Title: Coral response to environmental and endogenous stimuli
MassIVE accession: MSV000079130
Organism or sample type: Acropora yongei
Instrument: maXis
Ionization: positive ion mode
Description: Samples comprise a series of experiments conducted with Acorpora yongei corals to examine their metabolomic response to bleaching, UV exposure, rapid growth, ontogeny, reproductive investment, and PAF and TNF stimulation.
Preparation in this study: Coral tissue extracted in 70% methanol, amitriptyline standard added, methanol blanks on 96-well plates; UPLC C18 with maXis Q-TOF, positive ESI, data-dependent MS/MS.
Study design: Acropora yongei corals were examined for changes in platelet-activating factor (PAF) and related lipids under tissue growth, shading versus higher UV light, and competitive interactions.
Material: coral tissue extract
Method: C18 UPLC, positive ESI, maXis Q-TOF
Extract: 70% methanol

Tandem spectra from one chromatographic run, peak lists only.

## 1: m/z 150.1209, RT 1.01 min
Mz = [105.0563,106.0623,108.0861,118.0618,120.0793,122.0917,134.0962,135.1026,135.1283,136.1058]
ab = [12,9,11,8,9,10,44,100,11,14]

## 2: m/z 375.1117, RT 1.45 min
Mz = [173.0672,199.0597,205.9108,244.0936,254.8909,277.1138,294.8994,299.1250,302.8643,309.8659]
ab = [18,100,18,19,23,20,17,20,16,17]

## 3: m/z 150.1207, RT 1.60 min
Mz = [94.0610,105.0660,107.0736,116.9313,118.0725,119.0672,120.0821,134.0955,135.1033,136.1075]
ab = [10,10,8,10,8,9,19,47,100,10]

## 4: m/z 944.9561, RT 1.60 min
Mz = [403.8637,655.8056,713.4111,740.4264,795.6208,799.4707,807.7810,819.6288,931.9627,941.3853]
ab = [62,76,81,100,48,43,76,38,98,38]

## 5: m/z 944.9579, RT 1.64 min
Mz = [516.9299,657.4979,658.4117,687.2672,722.6305,900.3079]
ab = [92,49,33,39,100,69]

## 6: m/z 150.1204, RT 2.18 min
Mz = [90.9716,106.0598,120.0792,121.0845,124.0855,132.0757,134.0982,135.1031,136.1056,148.1081]
ab = [12,10,56,8,9,10,20,100,20,11]

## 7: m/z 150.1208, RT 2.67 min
Mz = [103.0584,107.0709,116.9305,117.0759,120.0799,122.0172,132.0874,134.0964,135.1042,136.1084]
ab = [6,6,6,7,24,6,6,53,100,11]

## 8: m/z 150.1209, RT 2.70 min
Mz = [106.0619,107.0877,117.0670,119.0738,120.0805,121.0826,122.1012,134.0969,135.1037,136.1062]
ab = [7,8,7,7,27,7,8,32,100,16]

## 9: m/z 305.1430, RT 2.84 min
Mz = [124.0035,143.0584,155.0343,192.8812,226.9076,227.9040,235.8834,237.0892,240.1111,241.8968]
ab = [79,79,90,80,89,96,72,66,100,76]

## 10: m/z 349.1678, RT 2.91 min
Mz = [118.0727,123.0812,135.0450,152.9893,155.0640,201.0618,210.1445,224.9066,236.9820,273.1161]
ab = [93,77,97,78,83,75,83,93,100,83]

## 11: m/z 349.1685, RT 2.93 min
Mz = [101.9461,110.0670,147.0300,160.9881,174.0188,196.0618,219.0536,257.0177,262.9994,321.1313]
ab = [92,85,84,100,85,85,94,84,87,89]

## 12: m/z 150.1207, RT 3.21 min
Mz = [92.0570,106.9020,115.0584,117.0522,134.0969,135.1037,136.1083,138.0194,148.1108,150.1239]
ab = [6,6,8,5,51,100,8,6,7,13]

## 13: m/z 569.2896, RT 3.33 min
Mz = [131.0850,160.9930,278.0983,311.9500,337.0441,354.4090,355.2825,392.1006,456.1486,484.3748]
ab = [92,82,83,86,94,76,79,100,83,93]

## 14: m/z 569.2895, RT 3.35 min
Mz = [158.9616,184.0730,192.9419,301.1415,315.1638,357.1454,368.3916,394.1207,432.1223,496.1223]
ab = [54,48,47,56,100,44,46,46,54,51]

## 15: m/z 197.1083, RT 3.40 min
Mz = [87.8816,103.0522,105.0707,107.0862,119.1042,133.0992,134.1053,135.0797,135.1176,174.9782]
ab = [18,17,44,20,21,100,30,17,22,17]

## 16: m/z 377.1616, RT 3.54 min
Mz = [102.9711,197.0684,234.0706,241.9333,250.9463,258.1155,287.1469,288.1533,305.1538,318.1449]
ab = [21,20,22,19,20,20,32,20,100,21]

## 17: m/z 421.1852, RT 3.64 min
Mz = [233.9095,262.0346,289.0969,331.1668,349.1832,349.7108,360.9159,379.1643,393.1668,419.2901]
ab = [21,24,21,72,100,25,22,24,30,26]

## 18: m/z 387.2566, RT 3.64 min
Mz = [123.0831,139.0425,175.1201,178.1178,181.0129,197.1301,199.0937,205.1287,206.1303,385.2104]
ab = [9,9,10,18,10,10,9,100,10,12]

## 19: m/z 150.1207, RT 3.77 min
Mz = [93.0736,104.9989,105.0356,105.0580,106.0654,120.0818,124.0857,134.0968,135.1037,136.1078]
ab = [7,7,7,7,10,25,8,60,100,22]

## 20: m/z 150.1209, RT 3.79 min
Mz = [91.0638,94.0657,106.0641,117.0716,120.0829,121.0853,122.0969,134.0952,135.1045,136.1059]
ab = [5,5,6,6,20,5,6,40,100,15]

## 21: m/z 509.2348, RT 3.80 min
Mz = [182.1184,261.0989,267.0788,302.0062,314.0315,332.1340,387.1086,421.2255,437.2307,437.2893]
ab = [59,57,52,53,53,62,52,56,100,55]

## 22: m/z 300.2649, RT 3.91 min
Mz = [95.0537,140.1419,141.0940,171.1216,188.0469,208.0690,208.1730,235.1631,239.1340,264.7321]
ab = [13,100,12,12,11,11,11,16,12,11]

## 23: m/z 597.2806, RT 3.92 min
Mz = [140.1429,239.1278,247.9354,324.8896,345.0629,357.0734,374.0969,383.0065,485.1144,502.1328]
ab = [79,72,97,73,100,72,79,100,72,87]

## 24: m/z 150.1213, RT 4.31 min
Mz = [106.0631,108.0848,117.0714,119.0704,120.0823,133.0841,134.0960,135.1040,135.1746,136.1074]
ab = [6,4,3,4,19,4,56,100,4,18]

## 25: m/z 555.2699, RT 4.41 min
Mz = [119.0804,139.0335,201.0422,280.8600,287.1485,289.1414,289.8290,291.1146,336.1280,367.2242]
ab = [20,22,21,25,21,100,22,36,20,20]

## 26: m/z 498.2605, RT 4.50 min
Mz = [104.1060,122.0701,159.0848,184.0724,233.1164,316.2220,322.2416,373.0057,384.2356,480.2758]
ab = [33,16,13,100,16,13,14,13,17,13]

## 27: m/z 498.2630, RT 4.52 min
Mz = [104.1101,105.1069,184.0727,193.1273,206.9343,244.0032,255.1449,291.1178,369.1524,496.2893]
ab = [22,18,100,15,16,19,16,16,16,16]

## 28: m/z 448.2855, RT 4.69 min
Mz = [109.0670,145.1056,147.1215,158.0796,199.1447,227.1420,319.2435,337.2499,338.2583,412.2840]
ab = [45,39,38,42,33,41,35,100,37,59]

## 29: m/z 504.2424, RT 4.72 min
Mz = [166.0854,167.1026,191.1051,213.1612,241.0400,290.1370,299.1737,329.0357,486.2510,502.4709]
ab = [81,100,81,85,82,82,82,96,87,100]

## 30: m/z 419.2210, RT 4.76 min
Mz = [119.0828,177.0566,181.1127,221.1133,222.1179,223.1268,239.1257,252.1028,264.0983,402.1910]
ab = [9,8,8,100,14,11,14,9,8,8]

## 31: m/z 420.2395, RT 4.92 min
Mz = [109.0301,126.0581,138.0560,139.0585,144.0661,168.0618,169.0023,186.0728,255.0284,266.0883]
ab = [11,14,100,27,25,14,10,14,11,10]

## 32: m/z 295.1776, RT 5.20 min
Mz = [109.0651,114.9152,119.0844,125.0598,137.0596,147.1159,160.1205,175.1101,236.0974,273.1654]
ab = [33,18,18,17,100,19,17,23,18,18]

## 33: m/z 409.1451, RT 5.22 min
Mz = [125.0941,135.0820,210.9473,228.1415,250.1690,257.1101,285.8817,289.1125,293.1451,407.2361]
ab = [79,92,74,75,80,76,74,95,100,92]

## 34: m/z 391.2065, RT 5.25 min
Mz = [178.0639,189.2445,215.1651,245.1173,249.9140,268.0190,270.9594,300.1615,331.1716,332.1737]
ab = [20,25,19,23,20,19,21,22,100,33]

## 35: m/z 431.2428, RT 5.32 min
Mz = [117.0692,139.1145,148.0839,184.0758,215.0746,282.1119,310.8893,375.2147,400.1293,428.8686]
ab = [82,82,85,100,89,84,85,96,81,89]

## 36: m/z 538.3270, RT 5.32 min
Mz = [123.0458,162.9128,171.1401,184.0710,185.0774,289.0839,306.1005,384.3833,405.2211,434.2266]
ab = [13,12,17,100,14,13,13,12,13,16]

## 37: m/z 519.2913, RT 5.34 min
Mz = [119.0891,161.1068,175.0626,307.0450,339.1522,345.9517,359.0891,417.2600,420.2738,481.1961]
ab = [95,76,100,80,81,77,90,79,75,86]

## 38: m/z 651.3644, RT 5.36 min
Mz = [107.9669,226.9555,231.1330,287.1447,353.1324,353.2259,356.1869,416.6541,505.2869,649.3748]
ab = [76,100,76,76,80,81,76,76,85,88]

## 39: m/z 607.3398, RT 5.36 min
Mz = [137.0691,197.0409,288.9349,304.1605,331.2669,333.0623,466.3465,479.1111,541.1352,605.3362]
ab = [97,81,80,74,97,78,75,78,100,72]

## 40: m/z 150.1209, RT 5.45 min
Mz = [106.0647,107.0743,118.0667,120.0807,134.0954,135.1037,136.1066,137.1090,138.0895,148.1115]
ab = [4,3,6,17,39,100,13,4,3,4]

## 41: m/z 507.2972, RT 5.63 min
Mz = [95.0844,104.1035,109.0089,179.0586,213.1208,283.1827,348.2951,364.2946,382.2920,384.3086]
ab = [11,19,11,11,11,14,11,15,100,13]

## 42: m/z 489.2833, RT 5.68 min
Mz = [111.0779,211.1239,213.1297,235.0744,255.1675,274.9712,300.9176,331.1753,363.2346,423.2905]
ab = [62,60,57,66,64,59,60,75,100,69]

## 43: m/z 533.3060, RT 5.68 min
Mz = [96.0130,183.1187,195.1323,262.9224,359.0743,364.3088,430.1561,455.2741,467.0525,499.1644]
ab = [81,82,100,79,78,94,97,79,97,78]

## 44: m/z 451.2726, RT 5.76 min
Mz = [98.0637,126.0314,233.0956,261.1024,280.2639,291.1967,293.2107,326.2693,327.2744,389.2735]
ab = [9,15,7,8,20,7,9,100,27,7]

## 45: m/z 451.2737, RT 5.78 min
Mz = [124.9987,126.0287,241.1551,252.2672,262.2451,280.2621,326.2683,327.2690,328.2748,347.0377]
ab = [7,16,6,7,7,17,100,29,10,6]

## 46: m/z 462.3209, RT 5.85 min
Mz = [104.1075,104.1361,132.1012,137.1020,184.0706,189.0915,220.9371,259.1696,273.1822,281.2405]
ab = [100,12,74,12,12,13,12,15,22,12]

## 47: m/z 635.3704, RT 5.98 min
Mz = [184.0741,191.1660,215.1449,279.2282,301.2041,320.2518,337.1042,379.1886,419.6582,596.3855]
ab = [71,68,53,61,61,100,97,54,56,54]

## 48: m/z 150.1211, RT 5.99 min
Mz = [106.0636,107.0702,108.0821,117.0929,119.0702,120.0803,121.0861,134.0955,135.1039,136.1071]
ab = [3,4,3,2,4,20,4,56,100,9]

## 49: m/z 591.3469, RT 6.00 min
Mz = [108.9237,140.1456,203.0420,221.0522,267.1727,303.1377,306.6719,348.1464,414.2691,427.2998]
ab = [100,100,88,86,83,82,80,82,82,88]

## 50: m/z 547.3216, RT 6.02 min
Mz = [164.0809,216.9878,243.0530,279.0618,315.0971,413.2533,413.3221,481.3359,489.2758,489.3198]
ab = [75,71,100,96,75,71,74,81,73,82]

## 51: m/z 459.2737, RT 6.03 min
Mz = [171.1169,173.1437,211.1006,211.1498,228.9781,257.1932,285.1807,377.2881,403.0650,417.2398]
ab = [100,76,76,68,74,68,79,71,77,69]

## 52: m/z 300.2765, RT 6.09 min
Mz = [107.0913,112.9926,165.0971,180.0934,191.0284,231.0274,240.2672,241.2715,247.2439,298.1274]
ab = [19,20,18,18,21,18,100,28,23,20]

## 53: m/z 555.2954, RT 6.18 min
Mz = [177.0287,233.0909,234.0942,251.1016,289.1536,290.1568,291.1573,307.1635,308.1635]
ab = [5,23,2,3,100,12,1,10,2]

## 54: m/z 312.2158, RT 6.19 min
Mz = [66.0047,98.9840,100.9931,104.9928,109.0651,121.1000,142.1602,160.1207,206.0964,213.0831]
ab = [9,100,11,8,9,9,8,8,10,9]

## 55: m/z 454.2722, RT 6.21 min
Mz = [109.1011,117.0908,124.0147,158.0448,184.0712,270.1674,282.3140,313.2709,314.2783,413.2735]
ab = [23,23,23,25,44,23,30,100,31,23]

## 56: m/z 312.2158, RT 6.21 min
Mz = [98.9840,104.1063,112.9875,139.0218,172.9508,184.0734,195.0822,197.0412,227.1357,283.0689]
ab = [100,33,18,20,17,30,19,18,23,17]

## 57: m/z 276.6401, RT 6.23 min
Mz = [104.1047,112.9914,131.0036,136.9352,158.0399,184.0700,192.9574,198.9772,228.9830,240.0981]
ab = [43,68,35,24,33,100,30,24,34,52]

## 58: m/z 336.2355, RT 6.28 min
Mz = [94.0243,108.0421,135.1188,136.0681,150.1299,151.0066,151.1008,205.0795,220.1317,271.1098]
ab = [33,47,19,20,18,24,29,19,100,18]

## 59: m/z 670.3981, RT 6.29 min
Mz = [184.0725,185.0760,201.1433,262.9206,318.2514,411.2401,518.3273,650.4235,652.4048,668.4002]
ab = [100,13,3,2,3,3,3,3,6,3]

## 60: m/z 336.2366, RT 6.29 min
Mz = [122.0573,123.0625,136.0731,150.0890,184.0688,192.9558,194.1132,220.1297,221.1354,265.1240]
ab = [21,14,31,20,18,16,15,100,27,15]

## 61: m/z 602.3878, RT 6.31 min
Mz = [120.0902,155.0045,165.1111,194.1111,220.1272,318.2368,336.2467,337.2510,389.0721,563.6282]
ab = [23,34,74,45,34,32,100,29,23,26]

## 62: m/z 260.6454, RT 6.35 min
Mz = [104.1080,112.9910,118.9190,136.9305,162.9450,180.9560,184.0725,192.9548,210.9678,236.9825]
ab = [100,80,34,41,78,50,84,45,33,39]

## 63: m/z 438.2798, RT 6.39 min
Mz = [98.0980,98.9833,155.0107,266.2834,267.2874,284.2948,285.2961,364.2616,376.9674,420.2797]
ab = [3,4,9,100,15,18,2,9,2,3]

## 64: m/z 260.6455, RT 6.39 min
Mz = [104.1061,112.9900,118.9178,136.9309,162.9465,184.0771,192.9565,210.9646,228.9771,254.9894]
ab = [100,38,58,54,27,51,77,30,45,32]

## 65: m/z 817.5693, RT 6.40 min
Mz = [104.1084,118.0879,279.1683,322.1237,413.0593,445.2689,482.3571,504.3425,505.3462,507.3271]
ab = [15,9,8,11,8,12,12,100,42,8]

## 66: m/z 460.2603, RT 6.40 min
Mz = [120.9686,124.9997,145.9917,176.9914,185.1360,267.1697,337.2675,399.2942,417.2347,418.2397]
ab = [27,14,23,52,14,14,17,15,100,34]

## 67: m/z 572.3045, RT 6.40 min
Mz = [104.1062,184.0723,290.0901,423.2195,426.1861,437.2057,438.2300,445.2665,446.2675,504.3388]
ab = [44,24,23,21,16,17,14,100,25,54]

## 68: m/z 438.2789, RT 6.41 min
Mz = [115.0518,184.0746,243.2051,259.1792,266.2834,267.1724,267.2878,284.2896,285.2956,361.2614]
ab = [14,15,14,14,100,16,23,15,21,16]

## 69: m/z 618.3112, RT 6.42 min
Mz = [146.9811,184.0729,210.1648,318.2364,435.2692,436.2783,441.2412,559.2668,560.2664,561.2726]
ab = [12,15,11,17,62,10,30,100,44,17]

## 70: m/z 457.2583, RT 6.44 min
Mz = [184.0758,195.0040,212.1454,231.0694,246.0215,277.1331,285.1516,289.0667,292.1302,313.1654]
ab = [100,48,55,60,46,48,48,48,52,59]

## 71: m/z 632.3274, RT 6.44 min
Mz = [184.0721,271.0771,318.2390,319.2378,398.6931,449.2853,450.2873,573.2792,574.2869,599.1772]
ab = [34,17,51,19,17,89,23,100,34,17]

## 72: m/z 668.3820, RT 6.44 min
Mz = [104.1083,136.0783,184.0724,185.0793,215.1241,389.7236,482.3584,559.2704,580.4248,666.4077]
ab = [6,6,100,17,7,6,8,6,6,7]

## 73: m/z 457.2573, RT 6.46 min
Mz = [104.1134,131.0825,132.1030,251.1883,280.1693,281.1528,286.2547,392.3166,426.1848,427.1714]
ab = [72,100,72,72,75,78,76,78,73,75]

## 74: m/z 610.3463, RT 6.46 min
Mz = [184.0719,185.0775,318.2355,324.6780,331.1288,335.2191,364.2544,412.7102,497.2747,517.2742]
ab = [100,17,16,10,11,10,11,13,11,13]

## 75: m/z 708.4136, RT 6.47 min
Mz = [98.9877,184.0716,185.0757,329.2483,408.1019,445.2516,467.0909,568.3665,705.3818,706.4044]
ab = [9,100,18,9,10,9,10,10,9,10]

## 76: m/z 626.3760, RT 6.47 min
Mz = [135.0008,138.8173,184.0725,185.0750,186.0816,206.0551,306.2462,309.1227,368.1581,624.3957]
ab = [4,5,100,15,4,5,4,5,5,12]

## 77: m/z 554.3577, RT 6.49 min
Mz = [116.0700,159.1196,169.0764,184.0736,229.1915,237.1013,263.1894,317.8936,409.1725,433.9816]
ab = [16,21,18,100,16,18,16,19,15,15]

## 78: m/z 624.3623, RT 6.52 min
Mz = [184.0724,320.2580,339.0674,377.2450,379.0562,409.2682,423.2367,482.3619,622.3668,624.3636]
ab = [100,14,6,7,6,7,7,12,9,9]

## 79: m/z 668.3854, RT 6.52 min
Mz = [109.0296,153.0556,184.0738,185.0769,322.0981,336.6823,411.3090,483.3765,607.3159,608.3207]
ab = [10,10,100,19,10,10,12,9,11,11]

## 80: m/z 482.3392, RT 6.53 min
Mz = [104.1068,125.0009,184.0714,192.9557,238.0828,311.2596,313.2722,339.2853,479.3044,480.3468]
ab = [97,15,100,7,8,8,7,7,9,17]

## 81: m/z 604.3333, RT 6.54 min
Mz = [104.1084,132.1032,146.9821,184.0717,419.2773,421.2928,545.2844,546.2882,547.2892,602.3809]
ab = [6,7,9,6,6,22,100,30,5,5]

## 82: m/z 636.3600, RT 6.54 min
Mz = [124.9965,142.1695,168.0781,184.0719,185.0739,243.0651,258.1066,358.1955,445.2760,633.4258]
ab = [5,4,4,100,10,5,4,4,5,4]

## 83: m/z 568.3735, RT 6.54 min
Mz = [104.1066,106.0598,184.0732,185.0752,193.0857,240.1069,258.1016,258.1073,313.2025,538.3196]
ab = [15,9,100,21,9,10,9,11,9,14]

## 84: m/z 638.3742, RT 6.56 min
Mz = [104.1086,184.0720,185.0737,344.0960,423.2271,467.2450,482.2740,526.3112,581.2967,636.4279]
ab = [6,100,6,5,11,5,5,5,8,7]

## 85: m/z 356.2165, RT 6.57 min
Mz = [112.9884,119.0870,119.1087,137.0591,147.1205,164.9923,170.9954,191.1000,236.9883,321.2633]
ab = [23,25,22,100,25,23,37,27,24,23]

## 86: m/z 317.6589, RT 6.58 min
Mz = [124.9969,152.9832,170.9950,180.9560,184.0706,189.0055,226.0134,261.1578,313.0048,314.0644]
ab = [43,43,95,49,68,46,39,100,57,57]

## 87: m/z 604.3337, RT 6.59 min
Mz = [184.0718,196.0369,196.0722,267.0722,420.2838,513.7830,543.2968,545.2800,546.2827,602.4302]
ab = [100,16,25,16,20,15,18,26,25,28]

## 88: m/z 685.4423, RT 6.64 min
Mz = [184.0709,227.2015,348.6703,435.7627,619.3986,627.3157,629.3313,682.3989,683.4273,683.4412]
ab = [61,100,18,18,39,17,26,25,24,23]

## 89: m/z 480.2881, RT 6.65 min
Mz = [104.1071,184.0703,265.2535,283.2584,308.2950,310.3021,339.2893,340.2930,341.3049,342.3054]
ab = [6,6,6,6,21,6,100,26,20,9]

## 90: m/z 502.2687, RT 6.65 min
Mz = [195.0024,339.2904,340.2931,341.3045,441.2318,442.2364,445.2691,459.2497,460.2531,461.2552]
ab = [17,55,26,18,16,11,21,100,30,15]

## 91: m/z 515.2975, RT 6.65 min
Mz = [104.1105,173.0777,184.0707,265.0823,268.9946,311.2550,431.1419,459.2788,493.2242,496.3894]
ab = [29,27,42,29,27,28,26,100,26,26]

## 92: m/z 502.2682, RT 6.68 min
Mz = [125.1564,164.0076,195.0051,339.2893,340.2950,341.3052,445.2650,459.2466,460.2439,461.2579]
ab = [21,22,21,38,30,41,22,100,25,21]

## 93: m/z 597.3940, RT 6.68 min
Mz = [125.0006,177.1143,184.0720,185.0767,227.1994,228.2033,357.1567,464.3588,531.3514,532.3932]
ab = [12,14,68,18,100,18,9,12,13,9]

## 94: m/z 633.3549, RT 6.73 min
Mz = [126.0510,184.0726,236.9885,240.9850,319.1921,399.2149,419.0471,447.3154,572.3134,631.4230]
ab = [39,100,43,39,78,41,42,43,59,41]

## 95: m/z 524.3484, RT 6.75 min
Mz = [155.0089,184.0722,260.0455,340.2831,341.3045,342.3096,354.3033,421.2694,465.2295,465.2350]
ab = [20,100,8,8,38,14,11,9,9,8]

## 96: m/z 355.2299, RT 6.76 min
Mz = [104.1076,128.9815,139.0078,184.0697,187.0745,194.1106,203.0168,217.0730,245.0585,272.9553]
ab = [63,68,60,100,63,67,63,64,70,90]

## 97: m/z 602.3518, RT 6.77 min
Mz = [146.9787,184.0726,301.1352,341.3032,342.3095,419.3142,420.3101,543.3038,544.3063,545.3063]
ab = [14,30,16,77,31,35,17,100,25,27]

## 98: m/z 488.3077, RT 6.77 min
Mz = [245.1488,286.0705,299.1905,306.1288,319.9735,369.2791,377.0294,379.0531,425.2747,471.3635]
ab = [85,88,100,95,100,96,88,92,86,88]

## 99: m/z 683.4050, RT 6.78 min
Mz = [104.1084,184.0718,487.2798,507.3614,510.3809,524.3703,546.3542,547.3468,640.3173,680.4119]
ab = [18,100,22,11,13,14,21,11,11,13]

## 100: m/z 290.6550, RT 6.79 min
Mz = [104.1075,124.9984,136.9295,157.9271,158.0346,184.0765,227.2002,228.1234,228.9899,245.1454]
ab = [100,39,38,31,33,35,64,33,39,36]
